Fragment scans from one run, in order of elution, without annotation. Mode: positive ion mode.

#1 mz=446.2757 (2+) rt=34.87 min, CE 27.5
    229.143; 100%
    147.065; 65%
    129.055; 63%
    201.113; 56%
    66.363; 49%
    211.133; 44%
    429.249; 40%
    66.371; 39%
    83.086; 37%
    111.045; 34%

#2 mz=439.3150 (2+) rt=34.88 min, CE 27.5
    133.086; 100%
    89.060; 94%
    135.117; 65%
    66.239; 40%
    371.164; 30%
    177.112; 21%
    191.180; 18%
    149.117; 18%
    96.963; 16%
    107.086; 16%

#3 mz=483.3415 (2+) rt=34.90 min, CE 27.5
    89.060; 100%
    133.086; 96%
    135.117; 66%
    80.949; 25%
    177.112; 25%
    121.102; 16%
    191.180; 14%
    96.966; 13%
    96.962; 12%
    149.118; 11%

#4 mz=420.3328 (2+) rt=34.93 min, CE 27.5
    195.123; 100%
    135.117; 98%
    191.180; 41%
    89.060; 30%
    133.086; 26%
    95.086; 26%
    121.102; 21%
    151.097; 17%
    153.128; 17%
    109.102; 13%

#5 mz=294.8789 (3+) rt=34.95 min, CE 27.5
    164.921; 100%
    286.948; 10%
    244.902; 10%
    96.922; 9%
    226.891; 7%
    277.217; 7%
    66.181; 4%
    66.183; 4%
    96.965; 3%
    90.977; 3%

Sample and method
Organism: Homo sapiens
Mass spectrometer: Thermo Q Exactive Orbitrap
Clinical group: healthy
Extract: hexane phase (neutral lipids)
Material: adipose tissue
Sample: chromatography: Reversed phase; Thermo Accucore C18 (150 x 2.1mm,2.6um); sample source: Abdominal WAT; extraction phase: HEX
Study: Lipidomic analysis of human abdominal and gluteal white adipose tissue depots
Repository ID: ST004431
